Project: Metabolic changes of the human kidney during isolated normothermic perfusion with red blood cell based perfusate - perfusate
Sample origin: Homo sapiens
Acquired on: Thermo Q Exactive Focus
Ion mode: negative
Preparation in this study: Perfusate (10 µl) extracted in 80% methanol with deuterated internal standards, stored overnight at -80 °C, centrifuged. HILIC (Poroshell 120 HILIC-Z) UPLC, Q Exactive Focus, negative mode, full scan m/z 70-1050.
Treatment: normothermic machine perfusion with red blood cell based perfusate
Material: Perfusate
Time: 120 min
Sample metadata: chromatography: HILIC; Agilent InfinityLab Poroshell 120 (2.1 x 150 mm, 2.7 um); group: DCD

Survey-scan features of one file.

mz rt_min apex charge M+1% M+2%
205.052 7.83 7.2e4 - - -
296.991 7.83 3.2e4 - - -
248.089 7.83 2.9e4 - - -
366.163 7.84 9.1e4 1 19 -
247.124 7.84 4.2e4 - - -
435.296 7.84 3.0e4 - - -
374.148 7.84 1.2e5 - - -
373.152 7.86 3.4e4 - - -
443.109 7.87 5.3e4 - - -
232.105 7.87 4.1e4 - - -
286.025 7.87 3.7e4 - - -
125.900 7.88 3.5e4 - - -
243.048 7.88 3.1e4 - - -
162.049 7.89 1.0e5 - - -
119.069 7.89 3.8e4 - - -
547.168 7.90 6.4e4 1 29 -
265.075 7.90 4.1e4 - - -
237.061 7.90 3.6e4 - - -
361.123 7.90 3.5e4 - - -
276.131 7.90 3.1e4 - - -
153.992 7.91 5.0e4 - - -
321.080 7.91 2.0e5 1 13 -
149.045 7.92 2.2e5 - - -
448.131 7.92 5.4e4 - - -
466.142 7.92 4.0e4 - - -
95.014 7.92 3.1e4 - - -
156.912 7.93 7.8e4 - - -
441.122 7.93 3.7e4 - - -
125.900 7.95 4.5e4 - - -
178.944 7.96 4.0e4 - - -
118.927 7.97 3.7e4 - - -
159.886 7.97 2.9e4 - - -
85.029 7.98 9.2e4 - - -
270.091 7.99 6.9e4 - - -
119.001 7.99 3.2e4 - - -
125.900 7.99 4.8e4 - - -
187.051 7.99 3.5e4 - - -
267.072 8.00 7.4e4 - - -
161.935 8.00 3.5e4 - - -
124.066 8.02 6.6e4 - - -
160.935 8.03 2.2e5 - - -
216.981 8.03 9.2e4 - - -
251.998 8.03 8.2e4 - - -
165.005 8.03 2.4e5 - - -
166.013 8.03 1.3e5 - - -
102.027 8.03 4.2e4 - - -
249.024 8.03 3.6e4 - - -
186.045 8.03 3.0e4 - - -
187.042 8.04 1.1e5 - - -
125.900 8.04 5.7e4 - - -
266.946 8.04 5.4e4 - - -
230.016 8.05 1.5e5 - - -
159.939 8.05 1.0e5 - - -
168.018 8.05 7.0e4 - - -
72.993 8.05 4.4e4 - - -
347.083 8.05 9.7e4 - - -
229.144 8.06 6.3e4 - - -
129.019 8.06 5.4e4 - - -
117.049 8.06 3.1e4 - - -
182.032 8.08 2.5e5 - - -
119.000 8.08 3.7e4 - - -
189.003 8.08 3.7e4 - - -
178.991 8.08 3.2e4 - - -
123.027 8.08 3.0e4 - - -
123.902 8.08 1.7e5 - - -
127.897 8.08 3.3e4 - - -
135.027 8.08 3.2e4 - - -
335.049 8.09 1.6e5 1 12 16
349.099 8.09 6.3e4 - - -
245.114 8.09 3.6e4 - - -
218.103 8.11 1.0e5 - - -
147.946 8.12 4.0e4 - - -
266.088 8.12 1.8e5 - - -
255.072 8.13 4.9e4 - - -
271.103 8.13 1.9e5 1 12 -
149.097 8.14 7.1e4 - - -
175.024 8.14 3.6e4 - - -
238.080 8.15 1.9e5 - - -
75.009 8.15 1.7e5 - - -
158.910 8.15 4.3e4 - - -
344.134 8.15 1.9e5 1 20 -
125.900 8.15 6.7e4 - - -
185.093 8.16 8.0e4 - - -
168.089 8.16 3.3e4 - - -
152.995 8.17 5.5e4 - - -
125.900 8.18 5.0e4 - - -
207.139 8.19 3.1e4 - - -
160.061 8.21 6.9e4 - - -
125.900 8.23 5.0e4 - - -
229.119 8.25 1.7e5 1 12 -
361.134 8.25 1.5e5 - - -
242.096 8.25 1.3e5 - - -
163.061 8.25 1.7e5 - - -
326.108 8.25 1.1e5 1 15 -
246.071 8.25 7.6e4 - - -
116.035 8.27 5.1e4 - - -
137.035 8.28 8.6e4 - - -
207.068 8.28 5.2e4 - - -
292.114 8.28 3.9e4 - - -
549.183 8.28 3.2e4 - - -
328.124 8.29 1.3e5 1 14 -
363.150 8.29 4.8e4 - - -
323.095 8.30 4.5e4 - - -
213.012 8.30 4.4e4 - - -
210.038 8.30 4.2e4 - - -
376.164 8.31 1.0e5 1 19 -
125.900 8.31 4.8e4 - - -
373.141 8.31 4.6e4 - - -
306.993 8.31 4.3e4 - - -
119.069 8.31 4.0e4 - - -
280.996 8.31 1.3e5 1 12 -
299.007 8.31 5.1e4 - - -
278.092 8.31 3.7e4 - - -
183.075 8.32 1.8e5 - - -
227.960 8.32 6.0e4 - - -
468.157 8.32 3.5e4 - - -
227.077 8.33 1.4e5 - - -
203.053 8.33 1.0e5 - - -
279.089 8.34 1.5e5 - - -
263.074 8.34 7.3e4 - - -
119.000 8.34 3.8e4 - - -
71.014 8.34 2.4e5 - - -
125.900 8.34 4.5e4 - - -
372.139 8.35 1.9e5 - - -
310.150 8.37 1.9e5 - - -
346.150 8.37 1.2e5 1 18 -
119.070 8.37 3.5e4 - - -
147.045 8.37 5.5e4 - - -
383.134 8.37 3.5e4 - - -
215.128 8.39 5.7e4 - - -
105.019 8.40 8.4e4 - - -
375.168 8.40 2.9e4 - - -
127.076 8.40 1.2e5 - - -
365.119 8.40 7.2e4 - - -
119.070 8.40 3.0e4 - - -
367.135 8.41 7.5e4 - - -
284.048 8.41 7.4e4 - - -
125.900 8.42 5.6e4 - - -
375.058 8.42 4.8e4 - - -
326.087 8.43 9.7e4 - - -
141.067 8.43 5.3e4 - - -
138.860 8.46 5.1e4 - - -
312.165 8.47 8.8e4 - - -
144.066 8.48 3.9e4 - - -
104.007 8.48 3.4e4 - - -
285.082 8.50 3.2e4 - - -
119.000 8.54 3.6e4 - - -
130.047 8.54 3.2e4 - - -
157.872 8.58 3.0e4 - - -
115.921 8.59 5.5e4 - - -
162.893 8.59 3.4e4 - - -
212.089 8.60 1.2e5 - - -
223.061 8.61 6.8e4 - - -
417.173 8.61 5.6e4 1 22 -
180.956 8.61 4.1e4 - - -
226.075 8.62 8.6e4 - - -
173.045 8.62 4.7e4 - - -
131.084 8.63 3.8e4 - - -
125.900 8.63 4.4e4 - - -
132.091 8.64 4.1e4 - - -
187.072 8.65 1.8e5 - - -
125.900 8.67 3.7e4 - - -
140.986 8.67 8.3e4 - - -
171.077 8.68 5.2e4 - - -
303.084 8.70 3.1e4 - - -
125.900 8.70 3.9e4 - - -
240.870 8.74 2.9e4 - - -
173.056 8.75 3.0e4 - - -
140.986 8.79 8.3e4 - - -
149.046 8.84 3.2e4 - - -
119.069 8.86 3.5e4 - - -
125.900 8.86 4.6e4 - - -
201.113 8.87 5.0e4 - - -
306.130 8.87 3.4e4 - - -
285.085 8.88 4.9e4 - - -
490.168 8.88 4.5e4 - - -
299.070 8.88 3.4e4 - - -
144.045 8.88 3.0e4 - - -
155.874 8.90 5.7e4 - - -
287.081 8.91 9.9e4 - - -
149.047 8.91 4.5e4 - - -
140.986 8.95 8.8e4 - - -
96.986 8.97 6.0e4 - - -
158.061 8.98 4.1e4 - - -
125.900 8.98 3.8e4 - - -
98.967 8.99 6.5e4 - - -
308.098 9.01 3.5e4 - - -
177.096 9.03 4.1e4 - - -
330.122 9.04 4.4e4 - - -
328.106 9.04 8.4e4 1 18 -
125.900 9.05 3.5e4 - - -
149.047 9.06 7.7e4 - - -
230.046 9.07 4.4e4 - - -
214.021 9.08 4.6e4 - - -
150.039 9.08 7.0e4 - - -
154.965 9.11 1.4e5 - - -
140.986 9.11 9.7e4 - - -
125.900 9.11 3.2e4 - - -
233.021 9.13 3.1e4 - - -
119.070 9.13 3.0e4 - - -
